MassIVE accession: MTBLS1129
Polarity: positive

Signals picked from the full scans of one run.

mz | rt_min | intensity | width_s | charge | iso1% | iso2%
171.103 | 7.00 | 2.0e4 | 4 | 2 | 21 | -
808.577 | 7.00 | 1.6e4 | 4 | 1 | 48 | -
191.617 | 7.00 | 1.5e4 | 4 | - | - | -
628.382 | 7.00 | 7.5e3 | 3 | 1 | 32 | -
329.158 | 7.00 | 6.0e3 | 3 | - | - | -
211.205 | 7.00 | 5.7e3 | 4 | - | - | -
312.241 | 7.00 | 5.6e3 | 2 | - | - | -
725.554 | 7.00 | 3.3e4 | 4 | - | - | -
409.766 | 7.00 | 3.3e4 | 2 | 2 | 47 | -
572.368 | 7.00 | 2.4e4 | 2 | - | - | -
448.288 | 7.00 | 1.5e4 | 3 | - | - | -
818.514 | 7.00 | 1.3e4 | 2 | 1 | 42 | -
516.346 | 7.00 | 8.0e3 | 4 | 1 | 26 | -
757.467 | 7.00 | 7.6e3 | 3 | - | - | -
669.409 | 7.00 | 7.1e3 | 4 | 1 | 35 | -
806.558 | 7.00 | 5.5e3 | 3 | - | - | -
560.410 | 7.00 | 5.3e3 | 5 | 1 | 43 | -
338.342 | 7.01 | 1.1e4 | 2 | - | - | -
411.763 | 7.02 | 2.2e4 | 3 | 2 | 39 | -
538.241 | 7.02 | 1.3e4 | 3 | - | - | -
788.609 | 7.02 | 8.7e3 | 10 | - | - | -
566.274 | 7.02 | 7.4e3 | 3 | 1 | 40 | -
412.773 | 7.02 | 5.4e3 | 6 | - | - | -
482.721 | 7.02 | 3.9e4 | 3 | - | - | -
520.274 | 7.02 | 3.8e4 | 3 | 1 | 21 | -
501.297 | 7.02 | 2.3e4 | 3 | 2 | 49 | -
482.834 | 7.02 | 2.3e4 | 2 | 1 | 38 | -
461.263 | 7.02 | 1.9e4 | 4 | 1 | 25 | -
310.309 | 7.02 | 1.7e4 | 4 | - | - | -
269.643 | 7.02 | 1.2e4 | 3 | - | - | -
540.242 | 7.02 | 6.1e3 | 3 | - | - | -
504.535 | 7.02 | 5.7e3 | 3 | - | - | -
477.229 | 7.03 | 3.0e4 | 4 | - | - | -
273.163 | 7.03 | 9.1e3 | 5 | - | - | -
422.801 | 7.03 | 7.4e3 | 3 | - | - | -
500.243 | 7.03 | 5.6e3 | 5 | - | - | -
866.578 | 7.03 | 5.4e3 | 2 | - | - | -
541.294 | 7.03 | 8.4e3 | 3 | 2 | 53 | -
518.252 | 7.03 | 7.7e3 | 4 | 1 | 26 | -
788.618 | 7.03 | 7.7e3 | 2 | - | - | -
424.796 | 7.03 | 7.0e3 | 3 | - | - | -
957.151 | 7.03 | 6.6e3 | 3 | 2 | 127 | -
860.572 | 7.03 | 6.3e3 | 3 | 1 | 48 | -
329.268 | 7.03 | 6.0e3 | 4 | - | - | -
441.771 | 7.03 | 5.9e3 | 2 | - | - | -
290.141 | 7.03 | 5.6e3 | 4 | - | - | -
514.332 | 7.04 | 1.9e4 | 3 | 2 | 71 | -
500.805 | 7.04 | 6.2e3 | 2 | - | - | -
531.309 | 7.04 | 1.2e4 | 3 | 2 | 61 | -
794.990 | 7.04 | 7.8e3 | 3 | 2 | 81 | -
491.794 | 7.04 | 7.6e3 | 4 | 2 | 49 | -
445.793 | 7.05 | 2.0e4 | 3 | 2 | 52 | -
527.596 | 7.05 | 1.5e4 | 3 | - | - | -
585.831 | 7.05 | 7.5e3 | 2 | - | - | -
370.366 | 7.05 | 7.1e3 | 3 | 1 | 26 | -
289.647 | 7.05 | 6.0e3 | 3 | - | - | -
527.484 | 7.05 | 3.5e4 | 3 | - | - | -
184.073 | 7.05 | 3.1e4 | 4 | - | - | -
530.377 | 7.05 | 2.5e4 | 4 | - | - | -
528.913 | 7.05 | 2.4e4 | 4 | - | - | -
312.160 | 7.05 | 8.1e3 | 5 | - | - | -
274.171 | 7.05 | 7.7e3 | 3 | - | - | -
289.651 | 7.05 | 7.0e3 | 3 | - | - | -
549.370 | 7.05 | 6.9e3 | 6 | - | - | -
295.188 | 7.05 | 6.5e3 | 5 | - | - | -
527.211 | 7.05 | 5.9e3 | 3 | - | - | -
563.823 | 7.05 | 5.4e3 | 3 | - | - | -
554.335 | 7.06 | 2.9e4 | 4 | 2 | 60 | -
797.036 | 7.06 | 2.0e4 | 3 | 2 | 93 | -
291.650 | 7.06 | 1.3e4 | 3 | 2 | 31 | -
375.215 | 7.06 | 1.3e4 | 3 | 3 | 56 | -
303.193 | 7.06 | 1.3e4 | 5 | - | - | -
814.011 | 7.06 | 1.2e4 | 3 | 2 | 89 | -
281.964 | 7.06 | 9.9e3 | 3 | - | - | -
543.584 | 7.06 | 7.4e3 | 3 | - | - | -
177.957 | 7.06 | 6.6e3 | 6 | - | - | -
240.099 | 7.06 | 6.0e3 | 4 | - | - | -
294.188 | 7.06 | 2.5e4 | 4 | 2 | 41 | -
311.163 | 7.06 | 1.6e4 | 3 | 2 | 38 | -
283.179 | 7.06 | 1.2e4 | 4 | - | - | -
839.521 | 7.06 | 1.0e4 | 3 | 2 | 81 | -
585.825 | 7.06 | 8.1e3 | 3 | 2 | 53 | -
551.320 | 7.06 | 5.5e3 | 2 | - | - | -
808.026 | 7.07 | 2.4e4 | 4 | 2 | 99 | -
592.346 | 7.07 | 1.6e4 | 5 | 1 | 35 | -
332.627 | 7.07 | 9.0e3 | 6 | - | - | -
571.303 | 7.07 | 8.6e3 | 4 | - | - | -
630.298 | 7.07 | 7.0e3 | 5 | - | - | -
847.512 | 7.07 | 6.8e3 | 3 | 2 | 96 | -
831.027 | 7.07 | 5.7e3 | 3 | 2 | 105 | -
546.776 | 7.07 | 3.5e4 | 5 | - | - | -
626.302 | 7.07 | 1.3e4 | 6 | 1 | 25 | 24
593.813 | 7.07 | 7.2e3 | 4 | - | - | -
580.291 | 7.07 | 6.2e3 | 4 | - | - | -
314.029 | 7.07 | 5.6e3 | 4 | - | - | -
303.693 | 7.07 | 5.6e3 | 5 | 2 | 56 | -
625.311 | 7.08 | 2.0e4 | 5 | - | - | -
614.336 | 7.08 | 1.1e4 | 5 | - | - | -
547.595 | 7.08 | 1.0e4 | 5 | - | - | -
546.897 | 7.08 | 9.8e3 | 4 | - | - | -
600.401 | 7.08 | 9.6e3 | 4 | 1 | 32 | -
315.651 | 7.08 | 8.2e3 | 6 | 2 | 39 | -
632.950 | 7.08 | 5.3e3 | 3 | 2 | 60 | -
323.639 | 7.08 | 1.8e4 | 5 | 2 | 32 | -
631.327 | 7.09 | 2.8e4 | 3 | 1 | 24 | -
646.276 | 7.09 | 1.8e4 | 6 | 1 | 53 | 25
431.255 | 7.09 | 6.1e3 | 8 | 1 | 25 | -
84.959 | 7.10 | 9.8e3 | 8 | - | - | -
478.329 | 7.10 | 9.0e3 | 9 | 1 | 23 | -
724.525 | 7.10 | 5.8e3 | 8 | - | - | -
399.771 | 7.11 | 1.0e4 | 9 | 1 | 20 | -
214.916 | 7.11 | 6.5e3 | 7 | - | - | -
142.977 | 7.11 | 8.4e3 | 7 | - | - | -
530.321 | 7.12 | 2.0e4 | 3 | 1 | 22 | -
445.795 | 7.13 | 2.6e4 | 3 | 2 | 52 | -
367.319 | 7.13 | 1.0e4 | 5 | 1 | 30 | -
438.297 | 7.13 | 5.6e3 | 5 | - | - | -
556.352 | 7.13 | 6.5e3 | 3 | 2 | 55 | -
598.369 | 7.13 | 5.4e3 | 4 | 1 | 33 | -
425.266 | 7.14 | 3.9e4 | 3 | 1 | 25 | -
403.283 | 7.14 | 3.4e4 | 3 | 1 | 28 | -
204.626 | 7.14 | 1.1e4 | 4 | - | - | -
193.118 | 7.14 | 1.1e4 | 5 | 2 | 23 | -
286.681 | 7.14 | 6.8e3 | 5 | - | - | -
535.392 | 7.14 | 5.8e3 | 3 | - | - | -
131.001 | 7.14 | 5.3e3 | 4 | - | - | -
458.801 | 7.15 | 4.2e4 | 3 | 2 | 49 | -
351.251 | 7.15 | 3.9e4 | 3 | 1 | 16 | -
295.175 | 7.15 | 1.9e4 | 4 | - | - | -
634.341 | 7.15 | 1.6e4 | 4 | 1 | 35 | 9
397.244 | 7.15 | 1.6e4 | 4 | 1 | 33 | 27
255.232 | 7.15 | 1.3e4 | 4 | 1 | 19 | -
334.204 | 7.15 | 1.1e4 | 4 | - | - | -
340.254 | 7.15 | 1.0e4 | 3 | 2 | 53 | -
293.178 | 7.15 | 1.0e4 | 3 | - | - | -
367.212 | 7.15 | 9.7e3 | 3 | - | - | -
176.122 | 7.15 | 7.3e3 | 4 | 2 | 33 | -
497.171 | 7.15 | 6.6e3 | 4 | - | - | -
481.201 | 7.15 | 5.7e3 | 3 | 1 | 32 | -
512.375 | 7.15 | 5.6e3 | 2 | 2 | 68 | -
313.269 | 7.15 | 5.4e3 | 5 | - | - | -
563.900 | 7.15 | 5.4e3 | 4 | 2 | 61 | -
550.810 | 7.15 | 1.6e4 | 3 | - | - | -
430.211 | 7.15 | 1.3e4 | 4 | - | - | -
533.385 | 7.15 | 1.0e4 | 8 | - | - | -
513.294 | 7.15 | 8.7e3 | 5 | 1 | 25 | -
450.813 | 7.15 | 7.1e3 | 3 | 2 | 75 | -
303.660 | 7.15 | 6.9e3 | 3 | - | - | -
651.328 | 7.15 | 5.5e3 | 3 | 1 | 32 | -
185.115 | 7.16 | 6.6e3 | 7 | - | - | -
513.144 | 7.16 | 6.3e3 | 4 | - | - | -
303.667 | 7.16 | 6.2e3 | 5 | - | - | -
706.525 | 7.16 | 6.0e3 | 3 | 1 | 45 | -
569.366 | 7.16 | 5.2e3 | 3 | 2 | 73 | -
488.357 | 7.16 | 2.1e4 | 5 | 1 | 27 | -
443.252 | 7.17 | 7.6e3 | 8 | - | - | -
475.280 | 7.17 | 5.5e3 | 7 | - | - | -
110.009 | 7.17 | 7.3e3 | 8 | - | - | -
507.270 | 7.18 | 1.7e4 | 3 | - | - | -
142.982 | 7.18 | 8.5e3 | 3 | - | - | -
234.040 | 7.18 | 6.1e3 | 8 | - | - | -
588.340 | 7.19 | 1.1e4 | 6 | - | - | -
341.178 | 7.20 | 2.2e4 | 3 | 1 | 21 | -
416.772 | 7.20 | 1.5e4 | 2 | 2 | 42 | -
867.541 | 7.20 | 1.3e4 | 2 | 1 | 38 | -
359.150 | 7.20 | 8.8e3 | 3 | 1 | 26 | -
811.597 | 7.20 | 1.0e4 | 3 | - | - | -
388.392 | 7.20 | 8.2e3 | 3 | 1 | 28 | -
439.786 | 7.20 | 6.6e3 | 2 | - | - | -
285.221 | 7.21 | 1.3e4 | 3 | 1 | 21 | -
522.248 | 7.21 | 3.2e4 | 5 | 1 | 27 | 47
484.250 | 7.21 | 1.7e4 | 5 | - | - | -
463.259 | 7.21 | 9.7e3 | 5 | - | - | -
567.274 | 7.21 | 6.8e3 | 5 | - | - | -
669.418 | 7.21 | 5.7e3 | 12 | - | - | -
253.649 | 7.22 | 2.2e4 | 3 | - | - | -
265.166 | 7.22 | 1.1e4 | 5 | - | - | -
987.567 | 7.22 | 1.1e4 | 4 | 1 | 49 | 61
502.259 | 7.22 | 1.1e4 | 5 | - | - | -
735.416 | 7.22 | 1.0e4 | 3 | 1 | 42 | -
926.550 | 7.22 | 7.9e3 | 4 | 1 | 47 | 26
254.154 | 7.22 | 5.8e3 | 5 | - | - | -
785.580 | 7.22 | 5.7e3 | 7 | - | - | -
736.937 | 7.22 | 5.6e3 | 3 | 2 | 93 | -
488.534 | 7.22 | 4.3e4 | 4 | - | - | -
467.940 | 7.22 | 3.7e4 | 4 | - | - | -
450.335 | 7.22 | 3.1e4 | 4 | 1 | 21 | -
392.291 | 7.22 | 3.0e4 | 4 | 1 | 20 | -
466.942 | 7.22 | 2.8e4 | 2 | - | - | -
469.113 | 7.22 | 2.6e4 | 3 | - | - | -
429.780 | 7.22 | 2.5e4 | 3 | 2 | 50 | -
477.315 | 7.22 | 2.3e4 | 3 | 2 | 47 | -
470.544 | 7.22 | 1.6e4 | 2 | - | - | -
478.324 | 7.22 | 1.3e4 | 6 | - | - | -
716.594 | 7.22 | 1.2e4 | 3 | 1 | 49 | 31
975.610 | 7.22 | 1.2e4 | 3 | 1 | 47 | 25
425.303 | 7.22 | 9.7e3 | 4 | 1 | 23 | -
468.106 | 7.22 | 9.7e3 | 3 | - | - | -
471.828 | 7.23 | 1.4e4 | 3 | - | - | -
423.286 | 7.23 | 1.3e4 | 4 | - | - | -
